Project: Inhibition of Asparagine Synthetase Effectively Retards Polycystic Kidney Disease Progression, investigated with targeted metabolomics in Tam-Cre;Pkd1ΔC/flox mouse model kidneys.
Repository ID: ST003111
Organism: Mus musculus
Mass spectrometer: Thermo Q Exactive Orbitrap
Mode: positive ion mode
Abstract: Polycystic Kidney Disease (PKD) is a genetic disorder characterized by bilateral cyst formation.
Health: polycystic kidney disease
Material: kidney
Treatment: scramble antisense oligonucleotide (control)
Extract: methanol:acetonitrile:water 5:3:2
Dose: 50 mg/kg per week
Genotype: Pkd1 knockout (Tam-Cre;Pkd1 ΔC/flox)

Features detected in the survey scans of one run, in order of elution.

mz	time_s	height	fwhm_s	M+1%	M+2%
98.514	106	1.0e5	4	-	-
286.140	106	8.8e4	1	-	-
283.175	107	2.0e6	1	-	-
664.325	107	1.9e6	1	73	-
305.157	107	1.4e6	1	-	-
295.129	107	1.2e6	1	12	-
314.181	107	8.9e5	1	-	-
357.968	107	5.8e5	1	-	-
319.136	107	5.1e5	1	-	-
197.128	107	4.1e5	1	-	-
287.160	107	3.8e5	1	-	-
297.154	107	3.2e5	1	-	-
236.095	107	2.8e5	1	-	-
328.223	107	1.7e5	1	-	-
398.994	107	1.6e5	1	-	-
439.101	107	1.5e5	3	-	-
326.087	107	1.3e5	1	-	-
262.119	107	9.9e4	1	-	-
265.155	107	1.7e6	1	-	-
305.077	107	1.3e6	1	-	-
328.103	107	7.3e5	1	-	-
251.048	107	6.3e5	1	-	-
152.071	107	5.4e5	1	-	-
180.102	107	2.8e5	1	-	-
99.081	107	2.1e5	1	-	-
308.116	107	2.0e5	1	-	-
230.102	107	2.0e5	2	-	-
235.108	107	1.5e5	1	-	-
141.091	107	1.2e5	4	-	-
157.086	107	1.1e5	8	-	-
175.148	107	1.0e5	1	-	-
256.154	107	9.2e4	2	-	-
200.092	107	7.9e4	2	-	-
263.139	107	1.3e6	2	15	-
239.139	107	1.1e6	1	-	-
327.201	107	1.1e6	1	-	-
349.183	107	9.9e5	1	-	-
273.192	107	7.3e5	1	-	-
151.039	107	5.6e5	1	-	-
346.176	107	5.1e5	1	-	-
226.071	107	4.9e5	1	-	-
427.171	107	4.2e5	1	-	-
443.250	107	3.7e5	1	-	-
467.164	107	3.7e5	1	-	-
363.162	107	3.5e5	1	-	-
481.179	107	3.2e5	1	-	-
234.079	107	2.7e5	2	-	-
211.058	107	2.4e5	1	-	-
250.074	107	2.2e5	1	-	-
346.197	107	2.1e5	1	-	-
262.165	107	1.8e5	2	-	-
327.957	107	1.8e5	1	-	-
312.165	107	1.7e5	1	-	-
135.102	107	1.6e5	2	-	-
157.084	107	1.5e5	2	-	-
158.118	107	1.4e5	1	-	-
187.096	107	1.3e5	7	-	-
171.065	107	1.1e5	2	-	-
420.545	107	9.9e4	2	-	-
202.053	107	8.6e4	3	-	-
786.165	107	8.2e4	2	-	-
217.097	107	1.4e6	1	12	-
195.076	107	1.1e6	1	9	-
204.087	107	9.3e5	1	-	-
377.146	107	9.1e5	1	-	-
358.207	107	8.3e5	1	-	-
393.209	107	8.0e5	1	-	-
371.227	107	7.8e5	1	-	-
302.150	107	5.9e5	1	-	-
182.081	107	5.8e5	1	-	-
167.107	107	5.1e5	1	-	-
334.140	107	3.6e5	1	-	-
387.163	107	2.7e5	1	-	-
358.113	107	2.6e5	1	-	-
203.128	107	2.4e5	1	-	-
217.122	107	2.4e5	1	-	-
262.111	107	2.3e5	2	-	-
158.045	107	2.2e5	1	-	-
120.045	107	2.1e5	1	-	-
406.207	107	2.1e5	2	-	-
382.207	107	2.0e5	1	-	-
411.162	107	1.4e5	1	-	-
278.106	107	1.2e5	1	-	-
322.132	107	1.0e5	1	-	-
125.096	107	8.4e4	2	-	-
402.233	108	9.5e5	1	-	-
437.236	108	6.0e5	1	-	-
415.254	108	5.9e5	1	-	-
306.137	108	4.8e5	2	-	-
283.165	108	3.7e5	1	-	-
428.189	108	3.5e5	1	-	-
407.189	108	2.6e5	1	-	-
380.182	108	2.5e5	1	-	-
164.038	108	2.0e5	4	-	-
425.239	108	1.7e5	2	-	-
188.092	108	1.5e5	2	-	-
332.207	108	1.4e5	2	-	-
281.150	108	9.5e4	3	-	-
211.097	108	8.1e4	3	-	-
476.307	108	2.0e6	1	24	-
279.170	108	9.9e5	1	-	-
310.132	108	7.6e5	1	-	-
207.138	108	7.3e5	1	-	-
446.260	108	6.0e5	1	-	-
209.117	108	5.4e5	2	-	-
459.280	108	5.0e5	1	-	-
185.081	108	4.4e5	2	-	-
481.262	108	4.2e5	1	-	-
189.127	108	4.2e5	1	-	-
130.159	108	3.7e5	1	-	-
156.102	108	3.4e5	2	-	-
361.233	108	3.1e5	1	-	-
290.196	108	2.9e5	1	-	-
225.149	108	2.5e5	4	-	-
250.111	108	2.4e5	2	-	-
302.142	108	2.3e5	1	-	-
224.092	108	1.9e5	2	-	-
360.213	108	1.5e5	2	-	-
205.122	108	1.5e5	2	-	-
309.144	108	1.4e5	1	-	-
331.223	108	1.4e5	1	-	-
281.100	108	1.3e5	3	-	-
151.075	108	1.2e5	8	-	-
779.428	108	1.1e5	1	-	-
122.027	108	1.1e5	3	-	-
173.117	108	1.1e5	1	-	-
137.096	108	9.7e4	3	-	-
170.081	108	8.0e4	1	-	-
520.333	108	1.7e6	1	20	-
497.134	108	1.2e6	1	23	-
359.218	108	6.3e5	1	-	-
490.286	108	4.3e5	1	-	-
296.160	108	4.2e5	1	-	-
202.107	108	3.5e5	2	-	-
401.180	108	3.1e5	3	-	-
155.107	108	3.1e5	2	-	-
158.081	108	3.0e5	2	-	-
166.086	108	2.7e5	1	-	-
302.196	108	2.6e5	1	-	-
346.223	108	2.0e5	1	-	-
361.113	108	1.9e5	1	-	-
191.143	108	1.8e5	5	-	-
192.069	108	1.8e5	1	-	-
170.469	108	1.7e5	5	-	-
227.164	108	1.6e5	4	-	-
385.186	108	1.6e5	5	-	-
236.092	108	1.6e5	3	-	-
267.098	108	1.4e5	2	-	-
167.070	108	9.3e4	3	-	-
564.359	109	1.2e6	1	26	-
276.126	109	8.5e5	1	-	-
431.097	109	8.1e5	1	21	-
289.139	109	7.8e5	1	-	-
134.060	109	7.6e5	1	-	-
461.108	109	7.4e5	1	-	-
285.084	109	3.7e5	1	-	-
356.116	109	3.5e5	1	-	-
315.228	109	2.8e5	1	-	-
547.332	109	2.7e5	1	-	-
534.312	109	2.6e5	1	-	-
569.315	109	2.5e5	1	-	-
373.149	109	2.4e5	1	-	-
311.146	109	2.3e5	3	-	-
206.081	109	2.0e5	1	-	-
339.155	109	1.7e5	1	-	-
714.560	109	1.6e5	1	-	-
359.170	109	1.6e5	2	-	-
197.117	109	1.6e5	5	-	-
219.102	109	1.5e5	2	-	-
264.090	109	1.4e5	2	-	-
289.165	109	1.4e5	5	-	-
231.134	109	1.4e5	3	-	-
318.181	109	1.3e5	2	-	-
133.052	109	1.0e5	1	-	-
267.159	109	9.8e4	8	-	-
163.075	109	9.4e4	2	-	-
318.227	109	9.0e4	1	-	-
279.134	109	1.3e6	1	12	-
254.102	109	1.2e6	2	12	-
416.264	109	9.5e5	2	24	-
608.385	109	9.3e5	1	32	-
232.118	109	8.2e5	2	-	-
652.412	109	8.1e5	1	-	-
294.137	109	5.3e5	1	-	-
222.076	109	4.3e5	1	-	-
269.175	109	4.1e5	1	-	-
316.212	109	4.0e5	2	-	-
462.190	109	3.9e5	1	-	-
265.118	109	3.5e5	1	-	-
283.201	109	3.4e5	1	-	-
326.181	109	3.2e5	1	-	-
147.044	109	3.1e5	1	-	-
225.111	109	3.1e5	3	-	-
403.196	109	2.7e5	2	-	-
369.158	109	2.4e5	1	-	-
418.280	109	2.3e5	2	-	-
201.112	109	2.1e5	3	-	-
613.341	109	2.1e5	1	-	-
261.133	109	1.3e5	2	-	-
251.128	109	1.3e5	5	-	-
274.129	109	1.2e5	1	-	-
89.008	109	9.8e4	5	-	-
124.087	109	9.0e4	2	-	-
275.106	109	1.2e6	1	-	-
379.249	109	9.0e5	1	-	-
243.134	109	8.4e5	1	-	-
401.262	109	7.6e5	1	-	-
304.212	109	6.6e5	1	-	-
348.722	109	6.3e5	1	-	-
357.236	109	6.2e5	1	-	-
370.735	109	5.6e5	1	-	-
696.438	109	5.4e5	1	-	-
340.209	109	4.7e5	1	-	-
238.108	109	4.5e5	1	-	-
256.118	109	4.1e5	2	-	-
90.008	109	3.8e5	4	-	-
225.160	109	3.7e5	2	-	-
379.223	109	3.6e5	1	-	-
240.123	109	3.5e5	4	-	-
193.122	109	3.2e5	3	-	-
243.123	109	3.2e5	3	-	-
362.222	109	3.1e5	1	-	-
433.113	109	3.0e5	1	-	-
253.144	109	2.8e5	6	-	-
303.155	109	2.5e5	1	-	-
288.126	109	2.2e5	3	-	-
218.139	109	2.1e5	3	-	-
342.202	109	2.0e5	3	-	-
219.138	109	2.0e5	4	-	-
269.139	109	1.9e5	6	-	-
256.027	109	1.9e5	1	-	-
223.133	109	1.8e5	5	-	-
399.165	109	1.7e5	3	-	-
331.138	109	1.7e5	2	-	-
283.115	109	1.6e5	2	-	-
262.128	109	1.5e5	1	-	-
239.175	109	1.2e5	2	-	-
420.223	109	1.1e5	1	-	-
309.131	109	9.8e4	4	-	-
189.091	109	9.1e4	3	-	-
348.148	109	8.6e4	3	-	-
372.238	109	1.8e6	1	22	-
203.110	109	1.1e6	1	-	-
177.055	109	8.8e5	1	-	-
423.275	109	6.4e5	1	-	-
215.125	109	5.5e5	1	-	-
414.762	109	4.9e5	1	-	-
292.121	109	4.9e5	1	-	-
245.150	109	4.5e5	2	-	-
270.170	109	4.5e5	2	-	-
436.775	109	3.3e5	1	63	-
387.201	109	3.2e5	1	-	-
341.973	109	3.2e5	1	-	-
253.180	109	3.2e5	2	-	-
392.254	109	2.9e5	1	-	-
452.249	109	2.7e5	1	-	-
380.191	109	2.5e5	1	-	-
457.204	109	2.3e5	1	-	-
171.138	109	2.2e5	2	-	-
267.120	109	2.2e5	2	-	-
191.107	109	2.1e5	3	-	-
193.143	109	2.1e5	1	-	-
235.169	109	2.0e5	2	-	-
264.163	109	1.9e5	1	-	-
211.169	109	1.9e5	1	-	-
228.123	109	1.8e5	4	-	-
337.140	109	1.7e5	2	-	-
223.169	109	1.4e5	1	-	-
112.519	109	1.4e5	9	-	-
231.123	109	1.3e5	3	-	-
272.186	109	1.3e5	3	-	-
287.149	109	1.0e5	4	-	-
913.463	110	1.8e6	1	-	-
297.144	110	1.8e6	2	18	-
913.213	110	1.6e6	1	83	-
252.087	110	1.1e6	2	13	-
913.965	110	8.9e5	1	-	-
912.962	110	6.7e5	1	-	-
227.128	110	6.1e5	2	-	-
323.109	110	5.4e5	1	-	-
329.159	110	4.6e5	85	-	-
741.756	110	4.0e5	1	-	-
277.118	110	3.7e5	1	-	-
319.126	110	3.7e5	2	-	-
489.314	110	3.3e5	1	-	-
741.556	110	2.9e5	1	-	-
170.118	110	2.9e5	1	-	-
361.222	110	2.4e5	17	-	-
271.154	110	2.3e5	5	-	-
320.009	110	2.2e5	1	-	-
207.102	110	2.1e5	3	-	-
165.091	110	2.0e5	4	-	-
264.054	110	1.8e5	1	-	-
346.168	110	1.3e5	1	-	-
369.191	110	1.3e5	3	-	-
188.128	110	1.3e5	2	-	-
125.096	110	1.2e5	2	-	-
423.162	110	1.2e5	2	-	-
149.023	110	1.2e5	1	-	-
240.087	110	1.1e5	2	-	-
163.112	110	7.9e4	2	-	-
275.011	110	1.5e6	2	-	-
162.055	110	1.1e6	2	-	-
413.043	110	8.9e5	1	-	-
272.131	110	7.7e5	1	-	-
279.990	110	6.7e5	2	-	-
447.092	110	5.8e5	2	-	-
376.150	110	5.1e5	1	-	-
475.247	110	4.3e5	1	-	-
170.985	110	4.2e5	2	-	-
258.134	110	3.9e5	2	-	-
183.102	110	3.2e5	6	-	-
235.133	110	3.0e5	4	-	-
343.211	110	3.0e5	84	-	-
255.134	110	2.9e5	1	-	-
211.108	110	2.5e5	1	-	-
221.154	110	2.0e5	7	-	-
599.380	110	1.9e5	1	-	-
159.523	110	1.8e5	1	-	-
555.354	110	1.8e5	1	-	-
318.038	110	1.7e5	1	-	-
199.097	110	1.7e5	6	-	-
248.095	110	1.6e5	1	-	-
149.096	110	1.5e5	2	-	-
183.988	110	1.4e5	2	-	-
257.175	110	1.4e5	4	-	-
177.091	110	1.3e5	2	-	-
304.121	110	1.2e5	6	-	-
158.523	110	1.2e6	2	14	-
212.012	110	8.3e5	2	-	-
449.108	110	7.2e5	1	22	-
231.022	110	7.1e5	2	-	-
174.022	110	6.7e5	2	-	-
175.148	110	6.6e5	2	-	-
389.217	110	6.6e5	1	-	-
218.211	110	6.2e5	1	-	-
230.139	110	5.7e5	2	-	-
316.038	110	5.3e5	1	-	-
213.142	110	5.2e5	2	-	-
317.189	110	4.3e5	1	-	-
363.238	110	3.8e5	1	-	-
214.107	110	3.7e5	2	-	-
319.139	110	3.4e5	1	-	-
188.996	110	3.1e5	2	-	-
196.097	110	2.9e5	1	-	-
118.065	110	2.5e5	1	-	-
254.175	110	2.5e5	1	-	-
185.117	110	2.4e5	3	-	-
310.978	110	2.3e5	2	-	-
212.128	110	2.2e5	3	-	-
281.175	110	2.0e5	4	-	-
268.064	110	2.0e5	2	-	-
621.393	110	1.8e5	1	-	-
176.038	110	1.7e5	1	-	-
279.159	110	1.6e5	1	-	-
169.086	110	1.6e5	8	-	-
311.197	110	1.5e5	2	-	-
304.175	110	1.5e5	5	-	-
265.104	110	1.4e5	1	-	-
155.070	110	1.3e5	8	-	-
195.102	110	1.3e5	4	-	-
385.220	110	1.3e5	3	-	-
334.132	110	1.2e5	2	-	-
153.091	110	1.2e5	7	-	-
232.154	110	1.2e5	4	-	-
155.991	110	1.2e5	11	-	-
293.022	110	1.2e5	1	-	-
247.154	110	1.1e5	2	-	-
302.160	110	1.1e5	5	-	-
215.128	110	9.3e4	2	-	-
192.066	110	5.2e5	2	-	-
255.159	110	4.3e5	4	-	-
224.128	110	4.3e5	2	-	-
224.092	110	3.2e5	1	-	-
113.096	110	3.1e5	2	-	-
307.075	110	2.8e5	2	-	-
171.099	110	2.7e5	2	-	-
179.107	110	2.4e5	2	-	-
159.044	110	2.3e5	1	-	-
225.112	110	2.3e5	2	-	-
266.102	110	2.3e5	2	-	-
274.201	110	2.0e5	1	-	-
430.332	110	1.9e5	2	-	-
273.076	110	1.8e5	1	-	-
123.117	110	1.7e5	3	-	-
313.162	110	1.7e5	2	-	-
266.136	110	1.7e5	4	-	-
259.153	110	1.6e5	5	-	-
213.112	110	1.5e5	6	-	-
417.176	110	1.5e5	3	-	-
223.097	110	1.4e5	5	-	-
102.092	110	1.4e5	6	-	-
244.118	110	1.3e5	4	-	-
360.238	110	1.0e5	2	-	-
330.163	110	9.1e4	28	-	-
172.097	111	1.1e6	1	-	-
436.160	111	7.7e5	2	26	-
251.103	111	7.0e5	1	-	-
398.254	111	3.5e5	2	-	-
290.142	111	2.7e5	4	-	-
